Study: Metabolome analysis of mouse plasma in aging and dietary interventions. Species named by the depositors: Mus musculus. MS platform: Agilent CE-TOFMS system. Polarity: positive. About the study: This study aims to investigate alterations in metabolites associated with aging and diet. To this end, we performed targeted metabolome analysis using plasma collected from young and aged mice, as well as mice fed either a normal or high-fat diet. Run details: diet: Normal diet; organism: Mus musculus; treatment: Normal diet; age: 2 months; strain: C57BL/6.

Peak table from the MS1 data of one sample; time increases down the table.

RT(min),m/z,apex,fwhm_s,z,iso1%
53.32,66.253,7.8e3,5,-,-
53.32,87.080,2.7e3,7,-,-
53.34,66.352,6.5e3,8,-,-
53.34,135.027,3.1e3,12,-,-
53.41,66.587,4.9e3,5,-,-
53.41,68.067,2.8e3,7,-,-
53.42,162.995,4.7e3,43,-,-
53.43,51.106,2.6e3,88,-,-
53.47,66.700,4.4e3,7,-,-
53.47,182.033,3.5e3,34,-,-
53.48,66.024,8.7e3,11,-,-
53.51,66.742,4.0e3,6,-,-
53.51,151.088,3.9e3,5,-,-
53.52,66.549,4.9e3,11,-,-
53.52,107.069,4.1e3,8,-,-
53.56,195.116,5.4e3,29,-,-
53.59,68.018,3.9e3,10,-,-
53.59,87.084,2.7e3,10,-,-
53.61,116.996,5.3e3,9,-,-
53.63,66.253,7.9e3,6,-,-
53.64,66.380,6.0e3,5,-,-
53.65,297.239,2.7e3,6,-,-
53.67,66.484,5.3e3,5,-,-
53.67,67.318,2.7e3,9,-,-
53.68,297.245,2.7e3,41,-,-
53.69,116.996,4.3e3,4,-,-
53.69,182.038,2.7e3,9,-,-
53.73,66.230,8.2e3,5,-,-
53.74,75.079,5.5e3,10,-,-
53.75,65.968,9.1e3,6,-,-
53.76,55.037,1.1e4,10,-,-
53.77,162.991,4.5e3,7,-,-
53.78,153.034,6.3e3,7,-,-
53.78,84.962,3.4e3,70,-,-
53.79,66.936,3.3e3,5,-,-
53.79,67.266,2.6e3,7,-,-
53.82,75.082,6.0e3,3,-,-
53.83,67.025,3.3e3,7,-,-
53.85,66.277,7.2e3,7,-,-
53.86,66.230,8.1e3,4,-,-
53.86,425.219,7.1e3,13,-,-
53.86,68.022,3.6e3,5,-,-
53.87,66.028,8.6e3,9,-,-
53.87,68.019,4.4e3,8,-,-
53.88,66.672,4.2e3,4,-,-
53.89,153.030,6.4e3,9,-,-
53.95,55.037,1.1e4,9,-,-
53.96,68.018,4.5e3,9,-,-
53.97,66.841,3.6e3,5,-,-
53.98,64.017,3.8e3,89,-,-
54.03,162.990,4.3e3,3,-,-
54.03,385.291,2.8e3,29,-,-
54.04,64.979,2.7e3,11,-,-
54.06,66.568,5.1e3,5,-,-
54.06,66.789,3.8e3,5,-,-
54.06,182.033,2.9e3,26,-,-
54.07,116.996,5.9e3,8,-,-
54.07,162.995,4.2e3,13,-,-
54.11,66.465,5.6e3,5,-,-
54.12,267.228,2.6e3,9,-,-
54.13,425.212,7.0e3,7,-,-
54.13,182.038,2.7e3,9,-,-
54.15,107.072,3.8e3,15,-,-
54.15,66.827,3.7e3,5,-,-
54.15,297.238,2.8e3,9,-,-
54.15,87.081,2.7e3,40,-,-
54.17,107.069,3.8e3,14,-,-
54.18,66.832,3.7e3,4,-,-
54.18,117.010,2.8e3,5,-,-
54.21,97.171,5.3e3,70,-,-
54.21,116.986,4.9e3,5,-,-
54.21,83.149,2.8e3,23,-,-
54.22,425.220,6.6e3,9,-,-
54.22,66.869,3.8e3,7,-,-
54.23,66.160,1.3e4,13,-,-
54.23,153.030,7.3e3,28,-,-
54.23,66.700,4.3e3,6,-,-
54.24,66.024,8.6e3,5,-,-
54.26,65.991,9.1e3,6,-,-
54.26,67.333,2.6e3,7,-,-
54.28,66.474,5.4e3,7,-,-
54.29,66.766,4.0e3,8,-,-
54.32,425.213,6.8e3,9,-,-
54.33,64.980,2.7e3,9,-,-
54.34,162.991,4.4e3,11,-,-
54.35,107.069,3.5e3,5,-,-
54.37,135.027,2.9e3,23,-,-
54.38,55.037,1.1e4,10,-,-
54.39,68.020,4.1e3,21,-,-
54.39,297.239,2.7e3,11,-,-
54.41,66.160,1.3e4,5,-,-
54.41,93.052,5.0e3,20,-,-
54.41,66.973,3.2e3,6,-,-
54.43,66.832,3.6e3,7,-,-
54.47,97.170,5.7e3,7,-,-
54.47,297.239,2.7e3,14,-,-
54.48,182.038,2.9e3,7,-,-
54.49,135.023,2.7e3,5,-,-
54.51,66.024,8.7e3,5,-,-
54.51,93.092,4.7e3,6,-,-
54.52,125.039,3.1e3,58,-,-
54.53,67.162,3.6e3,7,-,-
54.56,67.195,3.2e3,10,-,-
54.57,135.027,2.7e3,6,-,-
54.59,66.931,3.4e3,5,-,-
54.61,93.054,4.5e3,6,-,-
54.62,66.644,4.4e3,7,-,-
54.64,162.995,4.1e3,26,-,-
54.64,107.069,3.9e3,15,-,-
54.64,66.992,3.5e3,3,-,-
54.66,135.023,3.4e3,6,-,-
54.67,65.996,9.1e3,5,-,-
54.72,425.213,6.3e3,7,1,28
54.75,66.230,8.4e3,8,-,-
54.76,93.050,4.7e3,16,-,-
54.81,66.512,5.1e3,5,-,-
54.81,66.681,4.1e3,5,-,-
54.83,297.239,3.1e3,5,-,-
54.84,66.592,4.7e3,7,-,-
54.84,135.027,2.7e3,11,-,-
54.87,162.991,4.5e3,11,-,-
54.89,65.921,9.7e3,6,-,-
54.91,66.549,5.2e3,5,-,-
54.93,66.907,3.4e3,3,-,-
54.94,107.073,4.1e3,34,-,-
